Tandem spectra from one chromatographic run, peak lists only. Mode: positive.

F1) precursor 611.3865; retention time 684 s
80.9341/41,
81.0330/26,
87.0444/90,
117.0917/33,
126.1381/25,
140.0697/28,
200.1203/97,
214.1456/40,
226.1034/25,
229.1346/35,
243.1430/27,
287.1863/30,
297.2017/33,
416.8290/33,
425.1494/39,
443.7016/30,
447.1342/26,
467.7381/40,
530.6619/33,
541.7911/30,
551.1678/30,
563.6491/32,
588.4063/26,
589.3915/46,
608.8507/45,
608.9122/91,
609.0532/33,
609.3602/33,
609.3994/44,
611.3873/1000

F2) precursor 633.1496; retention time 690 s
87.0455/35,
162.9008/29,
167.0570/41,
186.9212/33,
203.1313/46,
207.0386/31,
224.0640/70,
225.0401/122,
227.0516/44,
230.0383/28,
240.0905/29,
245.0609/28,
250.9836/36,
270.0005/31,
286.0255/29,
287.1817/46,
291.2518/29,
300.0618/40,
322.1255/30,
355.0636/58,
356.0687/48,
357.0656/41,
358.0579/28,
361.0242/30,
371.0868/40,
372.1010/80,
373.1017/132,
422.9978/33,
431.0865/53,
447.1227/40,
476.2010/31,
522.6384/39,
558.1721/31,
630.4305/41,
631.4061/102,
633.1512/1000

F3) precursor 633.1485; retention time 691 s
87.0432/46,
88.0482/21,
140.0802/23,
167.0543/38,
177.1085/19,
200.1291/29,
223.0627/64,
224.0659/63,
225.0434/90,
227.0437/24,
283.0333/28,
287.0087/47,
288.0084/35,
297.0879/19,
299.0633/67,
300.0653/30,
301.0616/21,
302.7096/19,
309.1654/19,
355.0782/27,
356.0773/26,
357.0648/100,
358.0750/19,
359.0278/23,
361.0231/30,
371.0980/80,
372.1030/88,
373.0995/129,
374.1021/33,
430.0821/21,
447.1185/46,
448.1120/29,
505.2794/23,
622.4153/25,
631.1217/20,
633.1497/1000

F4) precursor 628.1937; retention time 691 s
101.0926/60,
150.0519/56,
167.0561/113,
207.0309/42,
223.0638/589,
224.0667/112,
225.0458/268,
226.0553/48,
248.9864/56,
266.9944/93,
268.0173/71,
281.0493/116,
282.0505/71,
285.0096/412,
286.0077/65,
287.0068/94,
297.0814/246,
298.0815/87,
299.0616/480,
300.0592/148,
301.0661/97,
303.0217/69,
355.0717/604,
356.0714/150,
357.0708/70,
359.0312/227,
360.0314/44,
361.0238/55,
371.1013/1000,
372.0524/53,
372.1031/376,
373.0970/230,
429.0710/44,
445.1197/347,
446.1198/68,
628.1853/64

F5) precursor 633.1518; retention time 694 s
87.0439/590,
117.0912/171,
184.8871/83,
200.1087/110,
225.0415/70,
229.1429/92,
229.9123/80,
241.0693/76,
261.1608/180,
266.1525/98,
285.0011/128,
288.1875/101,
353.2200/80,
357.0724/177,
357.1886/70,
358.0724/98,
360.0312/119,
360.7790/107,
371.0974/257,
372.0943/135,
373.0494/83,
373.1190/217,
375.0964/101,
380.9055/86,
389.2479/76,
429.7989/70,
446.1185/110,
479.0410/70,
489.3153/98,
544.6128/80,
546.6942/76,
547.9189/89,
563.6230/76,
585.5491/70,
631.4120/141,
633.1522/1000

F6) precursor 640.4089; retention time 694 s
87.0453/86,
109.0406/17,
156.1092/17,
200.1255/25,
258.1713/40,
284.8133/29,
292.8761/14,
303.8257/23,
332.9587/16,
346.7948/15,
374.7543/14,
403.2671/20,
565.3848/15,
617.4141/26,
617.8815/19,
634.6407/17,
637.1580/32,
637.3364/15,
637.9340/94,
638.3932/32,
638.4377/146,
640.4094/1000

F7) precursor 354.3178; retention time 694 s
74.9392/76,
75.0256/76,
77.0024/57,
85.0455/76,
95.0167/162,
99.0599/60,
101.0962/76,
103.0738/87,
107.0508/83,
117.0776/94,
121.0679/113,
124.0825/68,
133.9749/68,
147.0820/102,
157.0114/98,
163.1119/128,
169.0160/98,
187.9534/155,
198.1223/64,
216.9317/143,
227.1802/83,
237.1883/83,
238.8498/68,
260.0332/76,
282.1874/109,
283.2260/60,
292.8078/68,
292.8492/42,
331.3039/996,
331.6913/76,
332.2999/306,
349.3053/392,
351.8220/125,
354.3205/1000

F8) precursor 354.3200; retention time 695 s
78.0069/121,
83.0873/121,
95.0103/99,
97.0959/131,
99.0621/74,
101.0436/60,
113.0306/78,
113.0779/82,
117.0749/99,
121.0509/82,
131.0867/74,
135.0809/121,
139.0765/96,
141.0721/106,
143.0519/71,
147.0911/92,
153.0978/113,
157.1114/71,
217.1890/149,
223.1969/103,
235.2569/142,
308.8064/85,
310.3111/67,
311.1671/50,
313.2923/96,
314.2919/206,
329.9147/82,
330.2961/74,
331.3007/812,
332.2934/195,
351.8366/124,
354.3206/1000

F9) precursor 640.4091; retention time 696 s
87.0447/119,
99.0826/24,
203.1263/15,
207.2102/14,
229.1370/39,
258.1612/26,
384.7251/18,
386.7342/14,
391.3010/14,
417.2692/17,
578.9429/14,
597.7124/16,
618.4054/22,
621.5646/18,
637.7960/16,
637.9323/308,
638.3674/38,
638.4341/142,
638.6451/16,
640.4113/1000

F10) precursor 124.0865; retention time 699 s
115.9652/70,
124.0869/1000

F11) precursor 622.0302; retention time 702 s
82.9429/77,
87.0402/74,
123.9962/65,
137.0991/68,
167.0176/87,
184.8936/103,
190.8987/61,
245.9457/148,
246.0498/68,
246.9165/142,
247.9311/110,
266.9288/142,
284.8170/97,
338.7870/74,
340.2054/90,
347.2360/61,
347.9777/94,
433.7401/81,
447.6790/74,
450.9801/84,
482.7021/61,
531.6919/132,
533.7079/71,
547.5210/84,
554.8707/84,
556.6922/87,
557.9943/123,
559.1008/68,
572.3991/65,
573.3745/242,
578.6956/81,
584.6597/65,
586.6525/77,
619.3640/342,
620.3761/171,
622.0278/1000

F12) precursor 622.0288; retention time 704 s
137.0941/62,
152.9984/42,
166.1033/48,
190.9031/51,
226.1185/40,
229.9349/75,
244.9215/39,
247.9168/48,
251.1305/55,
266.8206/42,
267.9397/42,
271.1159/37,
272.1808/57,
322.9338/40,
330.1189/64,
331.9597/44,
333.9544/64,
362.7578/44,
373.9441/42,
401.9940/39,
436.8312/37,
457.9814/40,
475.9826/62,
482.9983/46,
490.7008/39,
506.7882/42,
530.7216/42,
558.0059/39,
560.5323/59,
573.3922/37,
603.2297/57,
603.6411/48,
618.9159/48,
619.3726/198,
619.4246/42,
622.0280/1000

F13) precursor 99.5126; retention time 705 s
88.0029/483,
88.0794/184,
88.9936/155,
97.0097/1000,
98.0120/396

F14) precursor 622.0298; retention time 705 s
80.9490/161,
87.0416/77,
99.0726/100,
127.9917/100,
145.0846/97,
157.1230/174,
184.8965/127,
190.0429/70,
190.9073/127,
198.8816/120,
202.9998/74,
204.9612/64,
206.9670/67,
243.1578/94,
247.1560/124,
265.9481/70,
266.9267/74,
284.8126/137,
290.9884/107,
303.8228/77,
309.9604/211,
327.9678/74,
331.9518/67,
364.7523/94,
368.6833/67,
380.2328/70,
452.7814/87,
470.7295/67,
473.2670/74,
509.3325/90,
559.4876/77,
587.9759/147,
619.3723/415,
619.4748/74,
620.3677/127,
622.0259/1000

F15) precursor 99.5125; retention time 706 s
88.0048/313,
88.0392/113,
91.0108/151,
92.9495/67,
97.0084/1000,
98.0031/60

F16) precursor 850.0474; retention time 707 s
140.0673/39,
141.0244/44,
175.0350/46,
175.9862/37,
241.9397/41,
279.2345/54,
289.9658/42,
317.2008/59,
359.9438/49,
361.9800/49,
366.1501/49,
371.9554/42,
384.9244/42,
388.9987/37,
431.7187/42,
451.3686/59,
451.9558/37,
458.0459/57,
475.7419/42,
510.5162/39,
543.9678/117,
581.9753/54,
583.9650/54,
604.3856/42,
655.9785/46,
675.7402/47,
675.9769/166,
677.0214/49,
693.9902/111,
807.4572/55,
807.9126/63,
807.9999/1000,
809.0142/140,
811.1591/46,
847.5859/72,
850.0545/408

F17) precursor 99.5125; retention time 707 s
88.0045/278,
89.0045/237,
92.9484/155,
97.0096/1000,
98.0096/110

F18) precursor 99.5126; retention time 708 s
89.0018/359,
96.9773/417,
97.0043/1000

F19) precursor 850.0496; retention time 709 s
246.9206/39,
247.1684/43,
248.9164/39,
249.9155/36,
299.9315/48,
318.8698/39,
330.9713/49,
368.9842/64,
385.1986/39,
410.1218/48,
439.9716/39,
460.9756/36,
491.7581/46,
502.6941/55,
504.8455/40,
543.9572/79,
546.6564/37,
563.9760/91,
583.9865/49,
584.9827/42,
655.9618/57,
661.0576/57,
675.9966/72,
681.0228/37,
695.9813/39,
696.0273/58,
787.9846/37,
804.7075/36,
807.4734/46,
807.8912/97,
807.9384/153,
808.0020/1000,
808.9978/169,
810.0281/52,
827.0174/40,
850.0441/405

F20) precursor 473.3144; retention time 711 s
82.9322/128,
137.9668/144,
156.9462/117,
162.9082/205,
175.0256/128,
184.8915/150,
190.8647/156,
191.0381/100,
208.0755/122,
208.9182/267,
212.9910/167,
249.0697/128,
254.8290/172,
264.1919/139,
302.9669/106,
303.8325/161,
305.1288/461,
329.1801/122,
344.9128/150,
353.7306/94,
355.7688/100,
361.1939/1000,
362.1981/633,
366.7988/122,
386.7274/100,
388.7289/117,
407.7590/122,
413.2712/139,
415.7230/122,
417.2583/617,
418.2467/139,
424.7362/122,
427.7621/100,
427.9030/117,
451.6924/139,
471.3350/594

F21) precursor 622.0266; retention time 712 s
147.1714/97,
158.1109/69,
185.0966/63,
186.9658/88,
190.9085/63,
190.9705/94,
208.9008/79,
212.9138/145,
245.9158/69,
268.1356/79,
274.9342/97,
279.0996/72,
289.8849/72,
289.9384/145,
292.9473/76,
305.1086/66,
313.1306/91,
332.9399/85,
337.1930/79,
402.7451/76,
427.7182/69,
455.9967/79,
469.2994/91,
515.2903/66,
522.6612/69,
540.0325/145,
553.6346/66,
554.6025/82,
558.0140/132,
573.3685/97,
580.5489/76,
589.3860/94,
619.3605/358,
620.3325/69,
620.3761/280,
622.0330/1000

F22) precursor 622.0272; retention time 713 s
101.0934/55,
162.9128/63,
184.8820/60,
203.1211/81,
206.1429/144,
211.0610/68,
264.1772/98,
267.9683/113,
268.8224/50,
269.9360/58,
281.0074/58,
283.8677/60,
293.1335/63,
296.9050/53,
303.1035/88,
351.9643/93,
353.9479/73,
354.9278/50,
362.7438/58,
362.7857/53,
376.7380/71,
414.6950/53,
414.9662/53,
420.7221/58,
438.0987/63,
482.6980/55,
486.7644/53,
517.4682/58,
534.6066/86,
562.6381/50,
590.8599/53,
598.4641/73,
618.4346/65,
619.3660/305,
619.4258/126,
622.0261/1000

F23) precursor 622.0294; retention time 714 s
88.0502/116,
90.9827/102,
99.0798/92,
168.9186/68,
186.8928/92,
186.9698/102,
204.9676/71,
206.1465/78,
245.9424/75,
284.8141/68,
292.9083/68,
316.8246/75,
324.8094/71,
330.7857/68,
331.9545/136,
332.9311/75,
371.1136/99,
393.9684/208,
413.9755/143,
415.9683/75,
423.7032/99,
424.7062/71,
446.7278/68,
448.7214/75,
477.9917/68,
478.7757/68,
507.7224/78,
533.7260/85,
540.0133/194,
573.3589/71,
574.3641/68,
584.6241/68,
599.9968/78,
619.3635/554,
620.4017/214,
622.0296/1000

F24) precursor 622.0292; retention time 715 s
80.9483/90,
87.0423/137,
134.9909/78,
137.0126/62,
162.9108/81,
170.9716/62,
175.1336/65,
184.8893/65,
203.1323/87,
235.1658/69,
245.9393/103,
247.9398/103,
290.9291/62,
302.7651/84,
316.2185/90,
319.1423/59,
327.9572/72,
336.9460/75,
352.7973/75,
357.9575/84,
385.3560/62,
413.9861/84,
417.1716/65,
427.6517/59,
527.3202/72,
539.9507/75,
540.7231/134,
558.0150/90,
561.0349/62,
572.6251/62,
574.3702/84,
581.6716/69,
588.3862/106,
618.6194/62,
619.3635/489,
622.0275/1000

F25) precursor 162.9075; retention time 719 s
94.0653/166,
117.9661/132,
136.9602/128,
143.9346/166,
162.9061/1000

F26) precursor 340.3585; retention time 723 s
107.9640/22,
115.9668/34,
189.0033/25,
241.2312/31,
252.9115/31,
276.8798/41,
318.8792/58,
325.2531/43,
338.3406/115,
340.3576/1000

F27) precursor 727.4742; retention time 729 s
81.0297/41,
83.0302/20,
87.0436/60,
90.9769/17,
145.0843/16,
191.9103/17,
200.1256/24,
208.9167/18,
316.7120/26,
409.8193/19,
417.2483/21,
452.1292/16,
574.3676/17,
664.4544/22,
675.9551/38,
685.4354/509,
686.4384/175,
687.4416/37,
704.4831/19,
704.9694/23,
705.4742/29,
707.4624/27,
724.9909/283,
725.1506/29,
725.4257/27,
725.4972/241,
727.4758/1000

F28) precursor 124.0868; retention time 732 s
115.9620/140,
116.9722/115,
119.9614/28,
124.0854/1000

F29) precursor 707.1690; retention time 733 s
87.0433/110,
117.0894/45,
175.1337/55,
189.1289/21,
204.1619/23,
224.0625/28,
225.0461/30,
233.1862/24,
236.1060/20,
261.1713/20,
268.0033/21,
285.0092/24,
291.2145/24,
297.0747/21,
298.0818/25,
299.0632/26,
300.0610/24,
301.0775/24,
355.0652/68,
357.0748/41,
369.7932/22,
371.1061/39,
372.0992/30,
373.0960/91,
374.0956/30,
375.0774/22,
431.0879/41,
447.1189/26,
465.3354/20,
607.3959/41,
663.4446/25,
664.4577/20,
704.4781/25,
704.8206/34,
705.4513/45,
707.1667/1000

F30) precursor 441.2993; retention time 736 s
80.9441/55,
86.0973/57,
162.8992/30,
173.1301/55,
176.9828/57,
178.8892/68,
184.8959/60,
264.0144/55,
267.0992/43,
267.8115/80,
306.0059/60,
331.0910/43,
339.1657/60,
344.8085/45,
346.7829/50,
352.6714/75,
353.1799/102,
354.6828/83,
362.1916/70,
363.7870/57,
372.7520/70,
378.6786/78,
380.7074/240,
382.1248/57,
389.6719/70,
389.7106/122,
390.2186/140,
390.7134/75,
391.2143/55,
403.2080/88,
424.7635/43,
429.9300/110,
438.4695/110,
439.2960/57,
439.4815/45,
441.2960/1000

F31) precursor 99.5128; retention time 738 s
74.9386/94,
76.9305/122,
87.0053/160,
88.0030/329,
89.0029/127,
94.9450/122,
97.0089/1000,
98.0063/99

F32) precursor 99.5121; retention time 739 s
79.9968/109,
88.0045/175,
97.0089/1000,
98.0107/102

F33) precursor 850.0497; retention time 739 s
203.1102/37,
223.0595/36,
240.8635/55,
245.9085/45,
256.0869/43,
266.0165/39,
276.0315/36,
319.9274/45,
355.0075/39,
359.0320/36,
452.7428/39,
502.8886/40,
543.9581/39,
655.9785/35,
675.9798/92,
685.4236/52,
695.9866/39,
717.4871/35,
727.9680/37,
756.1487/41,
766.3774/43,
767.4927/39,
780.6085/43,
804.7375/35,
807.4802/36,
808.0027/1000,
808.9457/45,
809.0072/254,
810.0117/44,
810.0457/41,
815.5202/46,
816.0851/35,
820.5599/45,
846.5787/48,
847.5834/37,
850.0482/544

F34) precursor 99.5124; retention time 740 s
88.0050/133,
92.9480/89,
96.9415/40,
97.0098/1000,
98.0073/62

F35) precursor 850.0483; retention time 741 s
87.0484/53,
184.8949/29,
236.9585/81,
247.0399/27,
247.1782/36,
296.1915/29,
299.9305/42,
317.9470/27,
337.9568/46,
339.9407/30,
355.0662/38,
355.9249/32,
367.9804/27,
371.0998/29,
381.9520/30,
429.0926/30,
431.9483/29,
441.3023/54,
445.1263/30,
452.9266/27,
486.1819/33,
523.9578/29,
543.9653/131,
544.9665/40,
563.9685/41,
564.9700/39,
675.9790/99,
678.5115/36,
689.4677/29,
753.1334/35,
793.4857/29,
808.0011/1000,
809.0114/204,
809.9987/60,
847.5647/46,
850.0485/336

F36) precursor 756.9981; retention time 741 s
81.0304/20,
87.0406/30,
119.9749/20,
175.1328/23,
200.1219/34,
229.1355/45,
243.0587/18,
258.1674/66,
261.1666/45,
291.2104/18,
293.1964/19,
316.2082/22,
337.1027/19,
372.2910/20,
629.4045/18,
687.4318/24,
690.5612/19,
704.9421/29,
706.4788/20,
720.5049/21,
732.0129/20,
733.4794/50,
733.9880/63,
734.4857/22,
741.7225/20,
748.8375/23,
752.9761/18,
753.8898/24,
754.0180/299,
754.5140/218,
755.0200/125,
755.4977/27,
756.9955/1000

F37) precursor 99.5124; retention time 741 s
88.0092/349,
92.9483/116,
96.0093/144,
97.0084/1000,
98.0078/226

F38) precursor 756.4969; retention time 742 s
87.0445/73,
88.0493/23,
99.0800/16,
184.0759/22,
197.1153/15,
203.1262/16,
316.2087/15,
342.2005/15,
413.2393/16,
441.3002/12,
509.3472/14,
691.4105/20,
704.9668/13,
705.9888/17,
711.9576/14,
714.9570/13,
733.4899/48,
734.0003/67,
734.4962/42,
753.5623/14,
754.0176/197,
754.5195/179,
754.6088/19,
756.4948/1000

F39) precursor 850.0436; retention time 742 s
133.0999/29,
205.1956/27,
210.0137/27,
227.0013/33,
245.9409/99,
248.9175/29,
256.9916/32,
258.1179/31,
261.8963/28,
266.9289/27,
274.0264/27,
299.0611/26,
342.7744/58,
347.9853/29,
355.0777/39,
385.2690/32,
424.7021/34,
431.9543/26,
441.3000/121,
471.9043/28,
541.9529/27,
543.9709/51,
549.8665/27,
563.9623/29,
675.9384/27,
675.9833/114,
807.9231/48,
807.9992/1000,
808.9996/123,
810.0196/34,
811.4122/30,
812.4072/34,
817.0786/54,
820.5664/29,
846.9207/29,
850.0483/335

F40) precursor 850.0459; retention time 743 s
167.9377/22,
236.9573/24,
250.0480/25,
267.0145/20,
299.0565/33,
319.9353/29,
357.0727/22,
382.1794/37,
431.9417/28,
435.3116/22,
441.2952/103,
442.2975/45,
563.9605/37,
583.9744/52,
600.5685/21,
655.9589/34,
664.3225/21,
675.9818/82,
677.9792/22,
685.4323/25,
686.4462/27,
752.4794/20,
805.5302/37,
807.9987/1000,
809.0012/88,
837.9084/20,
846.5834/20,
847.5831/23,
850.0475/192

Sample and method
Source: Mus musculus
Acquired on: Bruker impact HD (Q-TOF)
Preparation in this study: Tissue and biofluid extracts analysed by LC-MS/MS on a Bruker impact HD Q-TOF.
Time: embryonic day 17.5
Treatment: poly(I:C) (maternal immune stimulation)
Material: urine
Project: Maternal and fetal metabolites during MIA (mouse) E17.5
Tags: Microbiome, pregnancy, fetomaternal
